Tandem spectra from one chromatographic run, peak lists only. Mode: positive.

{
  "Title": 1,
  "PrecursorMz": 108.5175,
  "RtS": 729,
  "mz": [96.0097,87.0058,106.0153,98.0106,78.0153,86.0071,78.9982,86.9778,97.9905,99.9458,86.9172,87.1008],
  "intensity": [100,39,39,36,29,12,11,10,10,10,8,6]
}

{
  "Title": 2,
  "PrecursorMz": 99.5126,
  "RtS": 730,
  "mz": [97.0096,88.0045,87.0040,98.0099,96.9751,97.1349,89.0045,79.0055,96.0083,90.9484],
  "intensity": [100,42,33,15,10,9,8,8,7,6]
}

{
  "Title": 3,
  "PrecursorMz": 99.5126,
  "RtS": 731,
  "mz": [97.0100,87.0042,88.0042,96.0107,97.1201,98.0057,96.9871,83.0862,74.9196,89.9386],
  "intensity": [100,72,47,34,14,14,12,10,9,6]
}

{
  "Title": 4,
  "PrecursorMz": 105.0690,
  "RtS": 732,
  "mz": [105.0698,103.0550,79.0605],
  "intensity": [100,13,9]
}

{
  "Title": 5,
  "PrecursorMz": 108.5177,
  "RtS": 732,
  "mz": [96.0107,87.0041,97.0096,99.0138,88.0036,95.0099,105.0186,77.9975,90.9507,87.1058,99.9419,100.9576,106.0139,82.9955,86.0085],
  "intensity": [100,86,43,16,14,14,11,8,8,8,8,8,8,6,6]
}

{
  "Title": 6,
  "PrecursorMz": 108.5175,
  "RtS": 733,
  "mz": [87.0050,96.0094,78.0000,88.0033,95.0123,97.0100,105.0149,82.9946,86.0082,98.0113,96.1030,107.0141],
  "intensity": [100,47,16,14,12,9,7,7,6,6,6,5]
}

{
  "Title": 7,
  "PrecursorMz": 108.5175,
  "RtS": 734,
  "mz": [87.0050,96.0099,88.0038,78.0009,104.0214,98.0095,97.0134,88.0333,92.0294,88.0603,107.0137,90.9439,99.9457,83.0597],
  "intensity": [100,88,44,35,27,26,20,17,15,12,12,12,12,9]
}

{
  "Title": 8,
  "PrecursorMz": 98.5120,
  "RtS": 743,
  "mz": [97.0099,87.0041,96.0103,88.0002,90.9486,95.0110],
  "intensity": [100,70,69,25,10,7]
}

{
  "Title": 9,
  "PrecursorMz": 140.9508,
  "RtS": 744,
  "mz": [140.9518,119.0020,115.9658,120.9490,82.0131,121.9600,85.9489,128.9696,118.9428,117.9335,82.0254,124.9401,128.9432,131.9747,136.9544],
  "intensity": [100,16,12,10,10,9,8,8,7,7,7,6,6,6,6]
}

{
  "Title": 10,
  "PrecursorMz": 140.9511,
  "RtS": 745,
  "mz": [140.9504,82.0272,126.9737,106.9439,97.9662,90.9478,74.9512,81.9336,114.9547,117.9360,123.0903,91.0390,117.9576,136.9509,85.0385,118.9446,128.9501,131.9516],
  "intensity": [100,19,15,11,9,8,7,7,7,7,7,6,6,6,6,6,6,5]
}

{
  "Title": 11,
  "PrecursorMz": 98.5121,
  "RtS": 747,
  "mz": [87.0048,96.0095,97.0098,88.0194,78.0005,82.0670,90.9450,86.0007],
  "intensity": [100,44,42,15,7,5,4,3]
}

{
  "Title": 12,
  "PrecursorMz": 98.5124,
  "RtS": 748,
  "mz": [96.0101,87.0048,88.0028,90.9486,78.0060,88.0237,97.0123,78.9991,86.9822,95.0014,78.0989],
  "intensity": [100,42,18,10,10,9,8,8,7,5,3]
}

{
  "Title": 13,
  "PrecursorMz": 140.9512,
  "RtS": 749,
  "mz": [140.9519,113.9611,112.0957,112.0352,122.0764,130.9791,131.9758,115.9642,118.9421,126.9728,116.9717,117.9771,133.9648,90.9490,128.9465,80.9329,117.9282,86.9421],
  "intensity": [100,16,14,12,10,9,9,9,9,9,8,8,8,8,8,6,6,6]
}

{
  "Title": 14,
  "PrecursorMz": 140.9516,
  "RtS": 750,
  "mz": [140.9506,116.9442,90.9480,131.9551,118.9268,132.9536,135.9474,136.9499,129.9808,137.9595,111.9685,82.0216,115.9809,125.9612,100.9435,115.9336,130.9658,134.0051],
  "intensity": [100,18,17,16,14,13,13,11,11,11,10,9,9,8,8,8,8,8]
}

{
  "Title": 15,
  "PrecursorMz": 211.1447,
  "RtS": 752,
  "mz": [211.1462,86.0976,98.0582,84.9612,138.1123,168.9468,188.9182,154.0504,169.9864,143.9975,183.1414,203.9832,194.1055,99.0573,195.9383,104.9682,166.1451,155.1515],
  "intensity": [100,55,28,26,23,10,10,10,10,7,7,7,7,6,6,6,6,5]
}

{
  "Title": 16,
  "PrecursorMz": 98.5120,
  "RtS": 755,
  "mz": [87.0046,96.0087,77.9993,97.0064,95.0130,88.0048,88.0237,90.9440],
  "intensity": [100,55,7,5,4,3,3,3]
}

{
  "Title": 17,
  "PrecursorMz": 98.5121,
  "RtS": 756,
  "mz": [87.0044,96.0091,77.9986,90.9447,97.0082],
  "intensity": [100,77,10,4,3]
}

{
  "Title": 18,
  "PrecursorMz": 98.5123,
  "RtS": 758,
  "mz": [87.0042,96.0099,77.9987,86.0070,90.9467,95.0114],
  "intensity": [100,68,6,5,4,3]
}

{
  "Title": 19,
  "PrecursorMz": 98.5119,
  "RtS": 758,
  "mz": [96.0091,87.0043,77.9983,90.9473,86.0052,88.0046,97.0109,89.9618,95.0116],
  "intensity": [100,100,7,6,5,4,2,2,2]
}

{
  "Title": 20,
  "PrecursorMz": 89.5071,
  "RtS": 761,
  "mz": [87.0039,77.9984],
  "intensity": [100,4]
}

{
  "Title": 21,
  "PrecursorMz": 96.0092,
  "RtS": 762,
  "mz": [86.0063,87.0049,96.0108,77.9939,78.0712],
  "intensity": [100,25,24,14,12]
}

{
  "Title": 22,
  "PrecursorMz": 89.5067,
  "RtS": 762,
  "mz": [87.0042,77.9975,86.0066],
  "intensity": [100,5,3]
}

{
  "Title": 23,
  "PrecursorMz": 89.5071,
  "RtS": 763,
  "mz": [87.0041,77.9987,86.0060],
  "intensity": [100,12,3]
}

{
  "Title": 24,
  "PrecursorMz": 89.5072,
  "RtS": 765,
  "mz": [87.0045,77.9994,86.0043],
  "intensity": [100,7,3]
}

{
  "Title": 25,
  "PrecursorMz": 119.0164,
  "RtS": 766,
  "mz": [113.9638,96.0099,112.9792,85.0041,87.0056,107.0285,115.9989,89.9613,105.0154,97.0318,92.0022,76.9352,94.9390,90.9423,108.9136,97.0101,87.9596,111.9627],
  "intensity": [100,75,42,36,21,20,19,18,17,16,15,15,13,12,12,11,10,9]
}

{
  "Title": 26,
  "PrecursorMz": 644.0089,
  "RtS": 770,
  "mz": [644.0054,536.9550,129.1080,436.3375,449.7261,566.8485,616.8365,120.0863,420.0287,542.7423,363.2108,558.6548,283.0274,375.6947,533.7719,543.6735,596.0732,423.3007],
  "intensity": [100,15,13,12,12,12,12,10,10,10,10,10,10,10,10,10,10,9]
}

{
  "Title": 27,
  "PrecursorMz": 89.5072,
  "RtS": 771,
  "mz": [87.0044,86.0042],
  "intensity": [100,4]
}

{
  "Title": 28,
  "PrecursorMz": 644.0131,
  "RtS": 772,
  "mz": [644.0167,560.7742,475.9010,389.9873,552.7949,586.8677,614.2458,635.1109,593.7692,370.2835,274.0215,346.8751,444.1893,595.5132,150.9647,467.2188,541.2839,622.0167],
  "intensity": [100,19,12,10,9,9,9,9,8,8,8,8,8,8,7,7,7,7]
}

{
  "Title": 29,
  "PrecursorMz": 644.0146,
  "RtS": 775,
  "mz": [644.0128,504.9251,197.1221,585.5026,582.7376,268.9088,436.8540,526.3787,286.9093,543.4449,195.0182,266.9135,509.0406,509.3890,535.2560,489.7272,574.7015,315.8603],
  "intensity": [100,15,15,9,9,8,8,8,8,8,8,8,8,7,7,7,7,7]
}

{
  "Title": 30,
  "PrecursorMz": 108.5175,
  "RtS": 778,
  "mz": [87.0040,96.0089,77.9994,86.0069,105.0152,88.0046,85.9734,76.9989,98.0159,82.0671],
  "intensity": [100,87,12,10,9,3,2,2,2,2]
}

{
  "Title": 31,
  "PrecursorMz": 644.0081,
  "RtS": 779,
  "mz": [644.0094,546.4104,182.9967,492.8851,553.1131,334.9117,598.2421,434.7668,524.7898,442.2281,440.7519,561.9200,312.8932,459.8654,511.3809,497.2437,159.9689,327.3560],
  "intensity": [100,23,20,17,16,15,15,15,14,14,14,14,13,13,13,12,12,12]
}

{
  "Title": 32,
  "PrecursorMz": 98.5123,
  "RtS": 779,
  "mz": [96.0100,87.0046,98.5110,86.5053,90.9486,87.5014],
  "intensity": [100,87,63,10,4,4]
}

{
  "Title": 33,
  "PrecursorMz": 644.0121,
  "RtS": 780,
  "mz": [644.0063,257.0730,254.8922,468.8337,518.3346,324.1651,569.8339,356.7538,441.8835,443.2506,445.8422,373.7688,191.9444,389.8528,441.0226,505.5487,247.9069,278.2786],
  "intensity": [100,29,20,20,16,15,15,14,13,13,13,13,12,12,12,12,11,11]
}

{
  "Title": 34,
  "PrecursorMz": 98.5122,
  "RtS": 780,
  "mz": [96.0104,87.0041,77.9986,95.9778,90.9451,86.0440,96.0427],
  "intensity": [100,70,11,10,9,9,7]
}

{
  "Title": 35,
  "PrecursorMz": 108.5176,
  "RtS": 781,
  "mz": [87.0043,96.0094,86.0088,95.0123,77.9963,87.1221,87.0417,88.0062,105.0134,104.0177],
  "intensity": [100,64,11,10,6,3,3,2,2,2]
}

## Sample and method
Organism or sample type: Escherichia coli
MS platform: maXis 4G
Preparation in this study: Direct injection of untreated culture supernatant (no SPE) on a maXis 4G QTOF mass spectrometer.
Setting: American Gut bloom isolates
Material: culture supernatant
Extract: untreated, no SPE
Method: direct injection, maXis 4G
Title: AMG Bloom Attack untreated supernatant
Tags: bloom, bacteria, cultures
